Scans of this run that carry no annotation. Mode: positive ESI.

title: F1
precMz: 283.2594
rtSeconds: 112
peak_mz: [95.0831, 97.1022, 103.0756, 109.1018, 117.0890, 123.1181, 125.0944, 133.0963, 135.1169, 139.1103, 149.0898, 153.1278, 157.1237, 163.1459, 167.1419, 168.1542, 177.1561, 181.1580, 187.1707, 195.1743, 201.1838, 215.2004, 229.2132, 243.2344, 247.2388, 265.1464, 265.2471, 283.2600]
intensity: [464, 295, 999, 380, 577, 324, 436, 310, 506, 732, 324, 549, 394, 549, 352, 324, 310, 520, 338, 352, 619, 436, 661, 464, 943, 394, 577, 520]

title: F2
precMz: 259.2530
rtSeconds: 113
peak_mz: [89.0593, 95.0502, 97.0983, 101.0607, 103.0738, 104.0803, 104.1310, 109.1007, 113.9676, 117.0896, 126.0955, 131.1053, 135.1122, 139.1098, 145.1219, 149.1293, 150.1355, 153.1242, 167.1459, 173.1557, 181.1541, 187.1674, 201.1838, 215.0167, 218.0036, 219.2103, 257.2468, 259.2516]
intensity: [67, 72, 64, 96, 274, 184, 59, 64, 67, 179, 64, 186, 64, 163, 85, 120, 112, 64, 72, 141, 67, 85, 160, 61, 67, 80, 999, 75]

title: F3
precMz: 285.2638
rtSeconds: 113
peak_mz: [97.1020, 103.0772, 107.0862, 109.0999, 117.0890, 118.0965, 121.1013, 130.0927, 135.1168, 136.1220, 138.1319, 139.1120, 149.1315, 153.1259, 163.1467, 167.1396, 171.0386, 173.1526, 181.1580, 187.1637, 195.1747, 201.1826, 215.1975, 229.2154, 233.2136, 243.2312, 247.2392, 283.1464]
intensity: [295, 307, 640, 295, 512, 397, 999, 487, 410, 307, 307, 500, 346, 307, 295, 538, 320, 448, 397, 435, 832, 589, 615, 564, 371, 320, 666, 410]

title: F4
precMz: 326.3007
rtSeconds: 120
peak_mz: [95.0851, 103.0747, 104.0763, 111.1161, 113.1307, 117.0908, 125.1338, 127.1457, 135.1139, 143.1087, 145.1243, 149.1323, 201.1848, 213.1840, 219.1966, 229.2291, 233.2106, 265.2522, 267.2666, 268.2649, 284.2660, 285.2779, 286.2799, 288.2859, 303.2888, 304.2927, 318.3176, 326.3005]
intensity: [61, 75, 32, 63, 32, 56, 35, 34, 34, 34, 34, 37, 69, 34, 55, 45, 56, 51, 127, 37, 37, 999, 241, 35, 298, 79, 42, 49]

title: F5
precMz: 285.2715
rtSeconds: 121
peak_mz: [93.0726, 101.0591, 103.0744, 106.0878, 109.1018, 111.0807, 117.0904, 123.1155, 125.0964, 131.1077, 135.1161, 139.1136, 145.1232, 153.1307, 159.1375, 163.1496, 167.1445, 173.1536, 181.1612, 187.1687, 188.1729, 201.1805, 209.1896, 215.2009, 229.2159, 230.2137, 247.2414, 283.1395]
intensity: [299, 436, 999, 322, 815, 689, 459, 666, 930, 586, 459, 655, 689, 471, 620, 976, 436, 448, 655, 345, 494, 609, 333, 620, 471, 299, 471, 368]

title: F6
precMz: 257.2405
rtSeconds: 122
peak_mz: [89.0599, 97.0660, 97.1009, 103.0755, 109.1002, 111.0783, 111.1181, 117.0939, 121.1046, 123.1181, 125.0958, 131.1055, 135.1167, 139.1125, 144.9005, 145.1235, 149.1313, 149.1554, 153.1263, 159.1383, 163.1472, 167.1427, 171.1348, 173.1561, 187.1700, 213.0824, 215.1994, 237.2202]
intensity: [274, 264, 343, 999, 451, 225, 323, 500, 225, 225, 431, 744, 646, 382, 225, 264, 686, 255, 431, 333, 568, 333, 264, 264, 294, 284, 333, 294]

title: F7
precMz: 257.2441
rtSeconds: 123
peak_mz: [84.0855, 95.0831, 103.0754, 113.0588, 117.0894, 118.0943, 121.0998, 125.0945, 131.1060, 135.1192, 139.1112, 145.1228, 149.1327, 153.1247, 157.1188, 163.1263, 165.1692, 173.1492, 177.1606, 187.1709, 201.1847, 214.1109, 215.2032, 216.2056, 219.2062, 237.2194, 255.2244, 257.2460]
intensity: [47, 58, 182, 55, 80, 47, 69, 77, 51, 97, 89, 233, 95, 115, 49, 49, 66, 69, 66, 80, 93, 49, 89, 80, 95, 73, 53, 999]

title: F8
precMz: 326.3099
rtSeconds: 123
peak_mz: [95.0842, 98.1020, 109.1007, 111.1128, 120.0795, 125.0960, 131.1060, 137.1301, 145.1169, 163.1434, 165.1590, 174.1625, 177.1639, 182.1643, 187.1660, 191.1892, 209.1877, 241.2209, 247.2342, 249.2551, 265.2584, 267.2660, 285.2776, 286.0520, 286.2802, 303.2874, 304.2923, 307.1895]
intensity: [63, 32, 66, 32, 38, 32, 32, 37, 38, 40, 31, 43, 55, 32, 31, 34, 31, 31, 34, 67, 54, 213, 999, 38, 211, 297, 49, 32]

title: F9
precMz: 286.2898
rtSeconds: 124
peak_mz: [101.9795, 103.0752, 109.0986, 111.1139, 123.1151, 126.1008, 129.0922, 131.1032, 132.1095, 139.1127, 145.1243, 149.1312, 157.1212, 163.1451, 172.1011, 173.1521, 177.1474, 177.1626, 187.1705, 195.1739, 199.1660, 215.1967, 225.2201, 239.1502, 243.2293, 247.2474, 268.2764, 284.2692]
intensity: [408, 999, 918, 428, 632, 428, 571, 918, 448, 408, 408, 612, 469, 673, 408, 489, 408, 694, 428, 612, 408, 612, 856, 428, 714, 694, 428, 408]

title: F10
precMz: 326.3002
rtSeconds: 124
peak_mz: [99.1158, 109.0997, 110.1019, 111.1160, 117.0896, 123.1174, 124.1239, 125.1315, 131.1037, 133.9716, 145.1192, 155.1778, 167.1840, 171.1712, 179.1778, 189.0974, 209.1162, 233.2135, 267.2668, 268.2606, 283.2678, 285.2777, 286.2811, 287.2818, 289.2892, 303.2893, 304.2889, 305.2933]
intensity: [43, 68, 36, 43, 55, 62, 51, 40, 40, 38, 72, 40, 45, 40, 36, 45, 38, 43, 151, 34, 38, 999, 127, 66, 38, 268, 121, 40]

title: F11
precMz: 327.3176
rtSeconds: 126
peak_mz: [97.1011, 107.0809, 109.1028, 123.1125, 125.1338, 133.0871, 134.0890, 167.1785, 171.1010, 187.1721, 219.2087, 241.2177, 249.2589, 257.0508, 262.1666, 265.2467, 267.2672, 268.2712, 269.2709, 284.3128, 285.2779, 286.2804, 287.2823, 303.2888, 304.2931, 310.2321, 317.3030, 319.1480]
intensity: [57, 31, 32, 28, 31, 31, 31, 30, 28, 28, 28, 30, 30, 30, 30, 28, 495, 117, 31, 28, 999, 228, 57, 286, 71, 30, 40, 42]

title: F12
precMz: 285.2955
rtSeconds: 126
peak_mz: [94.0796, 95.0850, 97.1019, 99.0791, 103.0750, 109.1010, 115.0739, 117.0906, 121.0999, 125.0972, 135.1166, 139.1109, 145.1224, 153.1273, 163.1464, 173.1512, 177.1642, 187.1658, 193.1903, 201.1846, 215.1988, 229.2141, 233.2090, 243.2301, 247.2428, 265.1432, 265.2534, 283.1531]
intensity: [293, 717, 326, 521, 369, 478, 391, 467, 706, 890, 564, 467, 467, 423, 337, 662, 391, 510, 445, 999, 489, 423, 380, 445, 608, 564, 358, 510]

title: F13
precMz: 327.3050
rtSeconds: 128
peak_mz: [103.0731, 107.0504, 123.1167, 125.1303, 128.1475, 135.1224, 137.1344, 138.1366, 139.1221, 143.9829, 151.1555, 152.1520, 160.1387, 187.1659, 215.1962, 229.2170, 249.2582, 257.1050, 267.2667, 268.2694, 285.2188, 285.2783, 286.2817, 287.2845, 303.2892, 304.2909, 317.3099, 324.2259]
intensity: [100, 34, 47, 66, 35, 34, 37, 44, 39, 34, 44, 37, 35, 39, 66, 69, 93, 35, 234, 64, 37, 999, 313, 58, 367, 129, 44, 35]

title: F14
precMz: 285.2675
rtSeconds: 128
peak_mz: [101.0580, 103.0742, 107.0833, 109.0998, 111.1195, 115.0697, 123.1137, 125.0989, 131.1098, 133.0826, 134.1029, 135.1229, 159.1422, 172.9786, 179.1781, 195.1747, 199.1633, 209.1133, 210.1871, 215.1936, 229.2138, 241.2240, 243.2301, 249.1547, 261.2505, 266.2506, 267.1541, 283.1535]
intensity: [411, 999, 783, 725, 862, 431, 568, 588, 470, 450, 470, 450, 489, 411, 509, 411, 489, 431, 411, 588, 960, 489, 548, 470, 431, 783, 470, 588]

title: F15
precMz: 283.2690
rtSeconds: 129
peak_mz: [88.0770, 103.0733, 107.0897, 109.0989, 111.0780, 111.1160, 113.1297, 117.0895, 121.1023, 125.0974, 125.1337, 135.1164, 139.1104, 145.9361, 149.1307, 159.1338, 163.1506, 177.1614, 178.1761, 181.1594, 201.1847, 205.1961, 223.2066, 229.2160, 233.2074, 247.2366, 261.2407, 265.0686]
intensity: [400, 890, 563, 418, 436, 400, 436, 418, 854, 726, 400, 672, 963, 436, 726, 999, 545, 563, 509, 618, 618, 418, 545, 799, 509, 908, 690, 436]

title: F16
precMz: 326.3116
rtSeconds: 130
peak_mz: [95.0869, 109.1007, 124.1194, 125.1322, 135.1156, 137.1302, 139.1094, 155.1809, 173.1528, 182.1926, 187.1666, 219.2074, 247.2392, 249.2571, 256.8627, 265.1786, 267.2674, 268.2741, 284.2691, 285.2778, 286.1898, 286.2811, 287.2884, 288.9645, 293.1127, 303.2881, 304.2945, 305.9466]
intensity: [40, 42, 111, 37, 39, 55, 42, 67, 54, 35, 40, 57, 59, 60, 35, 37, 280, 35, 42, 999, 37, 315, 70, 37, 40, 320, 104, 35]

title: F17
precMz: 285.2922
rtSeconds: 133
peak_mz: [95.0860, 103.0754, 109.0961, 111.1155, 113.0842, 117.0901, 121.1010, 123.0850, 125.0968, 131.1051, 135.1179, 143.1063, 149.1286, 151.1457, 153.0534, 153.1253, 163.1460, 169.1622, 173.1533, 177.1631, 215.2023, 216.2058, 219.1955, 229.2178, 243.2308, 265.2509, 283.1474, 283.2579]
intensity: [348, 863, 348, 575, 363, 757, 515, 469, 727, 424, 636, 469, 500, 697, 348, 606, 999, 363, 636, 651, 590, 454, 711, 575, 409, 394, 379, 545]

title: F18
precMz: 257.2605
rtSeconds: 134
peak_mz: [97.1017, 103.0759, 104.0783, 105.0766, 109.1015, 111.0804, 117.0909, 121.1003, 125.0966, 131.1053, 135.1154, 143.1087, 145.1232, 147.1106, 149.1325, 152.9525, 153.1254, 163.1357, 163.1561, 186.1581, 191.1645, 195.1702, 201.1850, 219.2061, 230.2464, 237.2179, 239.2272, 240.2369]
intensity: [317, 927, 174, 190, 317, 182, 594, 365, 999, 262, 476, 293, 436, 190, 452, 254, 341, 174, 412, 182, 269, 206, 309, 254, 182, 174, 174, 222]

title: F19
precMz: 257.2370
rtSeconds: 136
peak_mz: [95.0844, 103.0750, 109.0613, 109.1007, 111.0783, 115.0739, 117.0939, 124.1217, 125.0925, 125.1271, 131.1052, 135.1171, 137.1313, 139.1409, 143.1087, 159.1348, 164.1539, 173.1495, 177.1675, 178.1683, 181.1583, 187.1722, 190.9612, 195.1823, 201.1802, 211.0528, 211.9115, 225.1058]
intensity: [407, 999, 233, 223, 223, 194, 349, 233, 223, 223, 349, 407, 223, 194, 262, 330, 194, 330, 213, 204, 407, 204, 272, 223, 573, 213, 204, 204]

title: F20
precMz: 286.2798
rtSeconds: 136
peak_mz: [97.0675, 97.1002, 101.0664, 103.0781, 104.0763, 107.0880, 109.1032, 111.1166, 117.0921, 121.1017, 125.0951, 127.1076, 139.1116, 145.1253, 157.1213, 167.1435, 167.1709, 175.0400, 187.1670, 195.1722, 213.0911, 215.2023, 226.0554, 233.2097, 247.2299, 248.2451, 257.2454, 286.2800]
intensity: [304, 362, 405, 521, 362, 347, 304, 623, 550, 550, 608, 319, 623, 333, 478, 550, 319, 362, 724, 333, 319, 478, 333, 347, 623, 333, 319, 999]

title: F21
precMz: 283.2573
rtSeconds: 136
peak_mz: [93.0680, 97.1002, 103.0565, 103.0747, 107.0845, 117.0887, 125.0949, 125.1311, 128.1453, 129.0652, 131.0810, 133.0895, 135.1201, 139.1127, 143.1063, 145.1016, 149.1306, 153.1265, 163.1527, 165.1641, 187.1686, 191.1803, 203.1732, 215.2015, 227.0519, 237.1009, 243.2280, 259.0758]
intensity: [533, 599, 621, 533, 599, 511, 932, 577, 444, 533, 444, 444, 688, 466, 533, 444, 511, 621, 488, 488, 999, 488, 488, 466, 533, 488, 932, 710]

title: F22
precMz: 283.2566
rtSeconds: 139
peak_mz: [95.0867, 97.1042, 103.0734, 117.0884, 125.0969, 135.1131, 151.1145, 153.1241, 159.1364, 167.1416, 167.1632, 173.1573, 177.1663, 181.1610, 187.1686, 188.1718, 191.1783, 195.1759, 205.1917, 214.1110, 215.2079, 219.1976, 243.2311, 247.2381, 261.2469, 265.1400, 265.2493, 281.1322]
intensity: [410, 500, 410, 410, 731, 375, 446, 375, 749, 464, 714, 607, 392, 589, 642, 428, 410, 482, 714, 410, 714, 428, 714, 571, 428, 535, 999, 535]

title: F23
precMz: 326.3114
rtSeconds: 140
peak_mz: [95.0859, 96.0939, 109.1004, 111.1164, 117.0891, 121.1035, 123.1150, 125.1293, 132.1096, 135.1164, 139.1479, 151.1481, 153.1244, 163.1476, 165.1604, 167.1452, 173.1511, 201.1795, 215.1985, 229.2200, 249.2575, 261.2404, 267.2657, 268.2705, 285.2786, 286.2847, 303.2866, 304.2892]
intensity: [58, 35, 53, 32, 56, 32, 62, 34, 38, 41, 35, 52, 34, 32, 65, 41, 48, 35, 48, 46, 62, 32, 152, 73, 999, 197, 220, 83]

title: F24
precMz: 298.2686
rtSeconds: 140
peak_mz: [103.0743, 107.0877, 109.1017, 111.1160, 117.0884, 120.0555, 123.1178, 125.1316, 137.1325, 142.1684, 161.0583, 163.1463, 165.1565, 173.1486, 187.1702, 193.1405, 199.0932, 221.2336, 228.9402, 237.0274, 239.0919, 239.2377, 240.2381, 257.2464, 258.2498, 263.2656, 275.2578, 276.2595]
intensity: [155, 40, 35, 59, 61, 40, 67, 67, 62, 39, 37, 40, 37, 39, 40, 37, 35, 44, 35, 42, 39, 193, 55, 999, 163, 35, 350, 130]

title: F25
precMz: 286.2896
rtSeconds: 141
peak_mz: [89.0593, 103.0750, 111.1140, 117.0904, 121.1041, 123.0807, 125.0971, 135.1158, 139.1128, 139.1441, 141.1249, 143.1040, 145.1223, 149.1387, 150.1356, 151.8922, 153.1282, 167.1391, 171.1349, 179.1756, 181.1563, 191.1591, 205.1903, 229.2176, 243.2326, 248.2187, 261.2373, 265.2540]
intensity: [454, 654, 781, 636, 654, 418, 436, 835, 472, 436, 418, 472, 908, 418, 454, 527, 872, 636, 418, 490, 599, 418, 436, 527, 999, 436, 599, 654]

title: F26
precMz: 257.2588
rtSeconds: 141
peak_mz: [91.0631, 101.0681, 103.0756, 109.1029, 110.9883, 111.1161, 117.0962, 122.1033, 129.0892, 129.1330, 131.1052, 132.1096, 137.1363, 139.1081, 143.0992, 149.1341, 159.1394, 163.1467, 167.1015, 173.0257, 173.1551, 177.1530, 178.1710, 187.1713, 201.1863, 211.0730, 215.1991, 237.2159]
intensity: [406, 474, 999, 339, 356, 677, 389, 694, 626, 389, 660, 457, 356, 796, 356, 796, 813, 339, 389, 508, 660, 389, 356, 356, 406, 339, 525, 576]

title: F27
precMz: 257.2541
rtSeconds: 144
peak_mz: [95.0831, 101.0591, 103.0761, 104.0803, 109.1007, 111.0783, 117.0918, 121.1007, 123.1110, 131.1049, 135.1178, 137.0591, 139.0541, 139.1116, 141.0918, 149.1346, 153.1302, 159.1333, 163.1329, 167.1411, 172.1481, 173.1597, 177.1507, 182.1712, 187.1661, 201.1858, 219.2015, 237.2223]
intensity: [329, 443, 999, 316, 481, 354, 468, 291, 291, 329, 291, 316, 291, 582, 329, 291, 367, 304, 443, 367, 304, 746, 304, 367, 493, 481, 506, 430]

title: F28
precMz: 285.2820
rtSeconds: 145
peak_mz: [103.0745, 109.1001, 111.1151, 117.0896, 123.1171, 131.1062, 135.1177, 137.1359, 139.1107, 145.1207, 149.1350, 153.1249, 159.1365, 163.1482, 167.1472, 173.1531, 187.1655, 195.1702, 201.1824, 205.1893, 215.2037, 219.2059, 223.2026, 226.2168, 243.2325, 247.2370, 265.2501, 283.1469]
intensity: [999, 277, 351, 493, 230, 317, 506, 277, 446, 230, 425, 392, 250, 432, 378, 223, 290, 290, 257, 203, 311, 236, 230, 216, 317, 324, 304, 864]

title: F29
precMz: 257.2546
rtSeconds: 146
peak_mz: [103.0751, 115.0761, 117.0896, 123.1181, 125.0962, 131.1075, 135.1192, 139.1134, 140.9856, 143.1420, 144.0545, 145.1237, 160.1387, 163.1277, 163.1492, 169.1599, 173.1508, 177.1083, 177.1524, 181.1551, 196.9780, 200.2028, 205.1219, 215.2033, 219.2118, 229.2020, 230.2416, 234.2258]
intensity: [959, 280, 586, 293, 253, 999, 586, 266, 266, 333, 253, 253, 253, 319, 266, 373, 266, 253, 373, 280, 360, 253, 266, 293, 319, 266, 306, 253]

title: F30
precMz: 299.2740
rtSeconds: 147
peak_mz: [97.0650, 97.0959, 100.1208, 109.0997, 110.0998, 121.1013, 122.1054, 123.1150, 131.1060, 135.1132, 137.1313, 151.1531, 165.0773, 165.1565, 171.0698, 173.1519, 185.1458, 193.1322, 215.0575, 219.2140, 221.2223, 237.0580, 239.2344, 257.2469, 258.2532, 273.0750, 275.2584, 276.2613]
intensity: [33, 37, 37, 90, 33, 68, 38, 37, 33, 38, 53, 37, 35, 38, 43, 78, 38, 43, 35, 42, 72, 42, 215, 999, 92, 35, 210, 83]

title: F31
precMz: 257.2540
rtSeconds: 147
peak_mz: [91.0548, 103.0746, 109.0997, 111.0812, 111.1159, 117.0906, 121.1021, 131.1059, 136.9544, 137.1305, 139.1113, 145.1200, 146.1236, 151.0749, 153.1277, 159.1373, 167.1471, 177.1647, 181.1544, 187.1709, 195.2184, 201.1793, 204.9311, 205.1801, 215.2013, 219.2065, 237.2215, 239.2364]
intensity: [307, 999, 659, 516, 373, 527, 955, 494, 263, 417, 329, 648, 373, 307, 351, 362, 516, 362, 406, 318, 274, 395, 296, 395, 307, 549, 307, 615]

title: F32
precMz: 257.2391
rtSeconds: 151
peak_mz: [91.0517, 97.0638, 101.0580, 103.0748, 105.0317, 111.0427, 115.0776, 117.0272, 117.0917, 122.1054, 127.0762, 131.1037, 134.9907, 135.1170, 143.1015, 143.1230, 145.1207, 153.1246, 159.1353, 173.1567, 177.1592, 195.2073, 205.8943, 211.0412, 215.0721, 219.2096, 237.2221, 255.1175]
intensity: [294, 558, 294, 544, 309, 309, 367, 309, 999, 309, 353, 309, 294, 382, 323, 367, 382, 309, 309, 382, 588, 353, 338, 309, 367, 426, 455, 485]

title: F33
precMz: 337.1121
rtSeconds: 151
peak_mz: [109.1015, 209.1105, 231.0447, 263.1398, 267.0859, 293.0924, 319.9655, 335.1037, 335.1781]
intensity: [999, 851, 962, 925, 814, 703, 777, 592, 666]

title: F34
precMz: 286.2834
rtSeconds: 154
peak_mz: [95.0857, 97.0689, 101.0609, 103.0742, 111.0793, 113.0567, 115.1145, 117.0890, 121.1013, 125.0935, 135.1192, 139.1115, 143.1468, 149.1319, 153.1272, 159.1384, 163.1466, 165.1616, 187.1691, 205.1805, 215.2032, 227.2032, 237.7994, 265.2533, 265.2986, 267.1802, 284.1654, 286.2805]
intensity: [390, 312, 421, 624, 328, 343, 406, 656, 515, 874, 593, 999, 375, 359, 656, 671, 593, 577, 749, 624, 546, 343, 343, 343, 328, 375, 375, 874]

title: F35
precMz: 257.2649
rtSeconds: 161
peak_mz: [91.0593, 97.0658, 97.1218, 103.0758, 107.0863, 111.0784, 111.1140, 117.0903, 125.0982, 131.1090, 135.1183, 139.1095, 145.1222, 149.1360, 151.0798, 153.1248, 157.1214, 163.1493, 174.1511, 191.1794, 201.1833, 212.2098, 219.2070, 225.1447, 229.2213, 232.8161, 237.2234, 238.2350]
intensity: [289, 265, 301, 999, 337, 277, 301, 397, 530, 614, 277, 349, 686, 277, 265, 421, 481, 385, 289, 493, 445, 301, 818, 397, 409, 325, 373, 301]

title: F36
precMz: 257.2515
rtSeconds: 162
peak_mz: [95.0890, 97.0630, 103.0772, 104.0787, 111.0804, 111.1181, 112.1222, 113.0979, 115.0740, 117.0925, 125.0962, 131.1035, 135.1163, 139.1080, 141.1239, 145.1227, 153.0485, 159.1353, 163.1454, 167.1400, 173.1545, 173.9685, 176.1545, 187.1692, 201.1823, 219.2124, 221.2269, 255.2308]
intensity: [296, 333, 876, 876, 444, 284, 345, 321, 444, 999, 888, 407, 617, 296, 308, 420, 333, 987, 765, 296, 308, 407, 358, 629, 530, 456, 395, 407]

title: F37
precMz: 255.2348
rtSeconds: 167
peak_mz: [91.0498, 99.0457, 101.0620, 103.0756, 109.0967, 111.0825, 111.1128, 117.0916, 121.1013, 131.1093, 133.0871, 137.1289, 139.1493, 149.1359, 153.1261, 163.1466, 164.1462, 173.1509, 177.1448, 187.1695, 192.1443, 198.0677, 219.1263, 231.9280, 237.1069, 237.2175]
intensity: [313, 373, 298, 999, 268, 358, 343, 522, 611, 388, 641, 298, 209, 283, 283, 343, 298, 373, 388, 313, 283, 373, 298, 343, 283, 298]

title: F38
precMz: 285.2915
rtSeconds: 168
peak_mz: [89.0593, 97.0630, 103.0743, 105.0786, 106.0858, 107.0874, 111.0804, 112.1201, 117.0919, 125.1005, 135.1171, 145.1148, 153.1330, 177.1613, 179.1223, 187.1687, 191.1816, 197.1176, 201.0871, 201.1839, 205.1248, 215.2029, 229.2159, 242.1234, 243.2249, 244.2286, 247.2434, 283.1579]
intensity: [381, 418, 399, 436, 418, 399, 436, 436, 599, 454, 599, 599, 436, 581, 418, 690, 418, 436, 418, 527, 436, 999, 418, 418, 399, 399, 727, 436]

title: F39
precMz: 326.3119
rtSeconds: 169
peak_mz: [109.1016, 123.1115, 125.0937, 127.0059, 137.0847, 154.1301, 167.0706, 169.1612, 173.1695, 177.1268, 181.0485, 193.0687, 194.0728, 195.1739, 211.1740, 229.2079, 241.0833, 247.0454, 249.2605, 265.2520, 267.2682, 268.2708, 285.2774, 285.3285, 286.2816, 287.2861, 303.2885, 304.2953]
intensity: [82, 41, 43, 39, 49, 43, 84, 59, 53, 43, 43, 39, 43, 41, 45, 69, 61, 41, 82, 41, 121, 41, 999, 51, 231, 74, 313, 86]

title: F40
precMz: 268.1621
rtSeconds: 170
peak_mz: [95.0852, 97.1002, 105.0701, 110.0997, 117.0659, 127.0739, 128.0597, 129.0719, 142.0759, 143.0468, 145.0177, 150.0575, 157.0639, 181.0485, 185.1214, 187.0742, 189.1247, 189.1657, 211.0642, 211.1971, 216.0820, 229.2156, 233.1467, 249.1110, 249.1399, 251.1199, 266.1436, 268.1598]
intensity: [319, 304, 275, 304, 594, 290, 275, 304, 290, 275, 304, 362, 362, 319, 347, 290, 319, 275, 290, 290, 275, 405, 319, 999, 290, 304, 275, 912]

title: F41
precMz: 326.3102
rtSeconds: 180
peak_mz: [95.0832, 97.1005, 103.0767, 121.1079, 137.0615, 141.1595, 153.1617, 179.1835, 195.0768, 209.0617, 211.0752, 215.1817, 225.0858, 232.0856, 237.0938, 247.1706, 267.2668, 268.2711, 275.1080, 285.2782, 286.2818, 293.1155, 303.2858, 307.1897, 309.1096, 311.1347, 324.1509, 324.1856]
intensity: [84, 84, 84, 92, 130, 84, 92, 92, 100, 88, 115, 107, 107, 107, 210, 88, 371, 96, 130, 999, 299, 100, 306, 195, 145, 115, 88, 92]

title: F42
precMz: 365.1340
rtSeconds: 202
peak_mz: [105.0358, 120.0816, 125.0982, 133.1032, 145.0704, 147.0452, 155.1066, 195.1227, 222.0645, 225.1475, 229.0755, 233.1184, 237.2355, 247.0860, 251.1316, 263.0785, 267.2744, 269.0096, 306.1798, 309.1669, 320.1148, 327.2112, 342.0381, 350.2014, 363.1726, 365.1359]
intensity: [81, 81, 74, 89, 93, 70, 77, 93, 74, 108, 81, 66, 74, 85, 50, 81, 81, 85, 74, 50, 74, 77, 74, 74, 166, 999]

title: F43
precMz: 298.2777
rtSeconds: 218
peak_mz: [95.0855, 97.0989, 103.0755, 107.0895, 109.1000, 111.0784, 124.0930, 124.1203, 125.1005, 127.1457, 137.1290, 147.1179, 151.1449, 184.1355, 191.1701, 239.2371, 239.2888, 240.2381, 245.9686, 250.0924, 252.0929, 253.0977, 253.1895, 257.2465, 258.2505, 259.2558, 275.2565, 276.2602]
intensity: [44, 48, 98, 56, 44, 44, 48, 69, 50, 46, 50, 54, 46, 52, 59, 217, 46, 107, 48, 50, 46, 48, 50, 999, 311, 50, 247, 61]

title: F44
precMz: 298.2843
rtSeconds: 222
peak_mz: [95.0859, 103.0751, 105.0725, 111.1181, 117.0884, 123.1184, 137.1289, 148.0043, 151.0651, 153.1641, 159.1364, 168.0667, 173.1330, 201.1887, 214.2245, 237.2213, 238.2227, 239.2365, 240.2369, 243.1734, 256.8183, 257.0892, 257.2472, 258.2509, 259.2580, 275.2148, 275.2587, 279.1471]
intensity: [63, 63, 69, 101, 101, 104, 69, 75, 69, 88, 154, 69, 63, 66, 66, 72, 69, 270, 66, 63, 63, 63, 999, 101, 72, 75, 471, 66]

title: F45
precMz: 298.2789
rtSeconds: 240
peak_mz: [95.0831, 125.0936, 125.1360, 139.0729, 141.1296, 163.1481, 175.1558, 187.1657, 195.1712, 197.0115, 199.1689, 201.0026, 216.2049, 221.2272, 222.2335, 239.2390, 240.2400, 241.1530, 252.0834, 255.0784, 257.2039, 257.2463, 258.2498, 263.1721, 263.2076, 275.2571, 283.2579, 289.2724]
intensity: [94, 70, 73, 80, 77, 77, 77, 87, 70, 77, 80, 77, 70, 73, 70, 317, 122, 118, 84, 84, 84, 999, 205, 97, 90, 317, 77, 77]

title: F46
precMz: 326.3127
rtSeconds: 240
peak_mz: [95.0831, 109.1028, 127.1121, 129.9680, 139.1094, 167.1452, 174.0603, 177.1666, 178.1736, 193.1986, 205.0849, 205.1228, 211.0903, 237.2264, 237.2663, 243.2261, 259.1111, 267.2678, 284.7556, 285.2775, 286.1620, 286.2829, 287.2774, 303.2881, 304.1013, 304.2921, 305.2880, 311.0698]
intensity: [46, 50, 48, 50, 50, 90, 53, 50, 55, 79, 59, 75, 48, 48, 50, 70, 61, 215, 50, 999, 70, 169, 75, 342, 48, 86, 57, 55]

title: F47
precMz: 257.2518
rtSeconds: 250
peak_mz: [95.0850, 101.0960, 103.0742, 105.0317, 111.0796, 112.0842, 117.0914, 118.0942, 119.0859, 123.1176, 125.0959, 137.1285, 149.1310, 151.1090, 153.1236, 155.1066, 159.1388, 163.0733, 163.1009, 167.1426, 179.0956, 187.1783, 195.1053, 201.1857, 205.1759, 214.1283, 216.2135, 219.2183]
intensity: [412, 365, 999, 460, 507, 349, 349, 333, 396, 682, 333, 396, 587, 365, 365, 349, 539, 824, 333, 634, 333, 396, 365, 777, 412, 396, 365, 507]

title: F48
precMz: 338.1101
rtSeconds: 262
peak_mz: [107.0832, 109.1033, 113.1306, 135.1038, 189.1328, 210.0399, 253.1353, 258.1931, 278.1279, 294.9194, 319.2224, 321.1704, 336.2203, 338.1052]
intensity: [297, 546, 359, 343, 375, 328, 297, 343, 500, 375, 343, 390, 219, 999]

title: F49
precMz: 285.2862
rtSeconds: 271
peak_mz: [95.0831, 97.0649, 101.0600, 102.0578, 107.0833, 109.1042, 115.1080, 117.0918, 137.1370, 139.1136, 140.1134, 147.1226, 153.1285, 173.1459, 177.1691, 187.1679, 196.1751, 199.1555, 201.1855, 202.1824, 206.2024, 216.2194, 229.2164, 230.2156, 240.2291, 241.2371, 247.2325, 285.2840]
intensity: [90, 90, 68, 81, 62, 78, 87, 71, 68, 105, 65, 62, 62, 62, 102, 65, 62, 74, 186, 62, 65, 68, 68, 65, 344, 74, 87, 999]

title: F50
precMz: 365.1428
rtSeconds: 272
peak_mz: [123.0739, 140.9973, 145.1326, 158.1947, 165.0849, 199.1436, 201.0898, 274.8387, 275.0629, 285.1380, 323.1420, 329.1828, 348.9634, 363.1740, 363.2083, 363.2536, 363.2990]
intensity: [827, 654, 999, 689, 654, 792, 758, 861, 792, 654, 792, 654, 930, 827, 517, 517, 758]

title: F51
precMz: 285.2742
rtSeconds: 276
peak_mz: [101.0579, 103.0746, 107.0462, 109.1068, 111.0803, 111.1180, 117.0923, 121.0990, 131.1081, 135.1167, 149.1285, 153.1196, 167.1810, 173.1540, 184.1703, 191.1779, 201.1797, 207.0969, 209.1821, 219.2115, 240.2265, 241.2330, 243.2258, 245.0711, 247.2390, 265.2465, 275.2507, 283.1505]
intensity: [413, 413, 413, 673, 999, 434, 608, 543, 369, 456, 586, 434, 434, 478, 434, 391, 413, 456, 456, 434, 521, 630, 521, 478, 586, 456, 413, 478]

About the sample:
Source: Homo sapiens
Mass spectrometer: maXis
Material: skin swab
Data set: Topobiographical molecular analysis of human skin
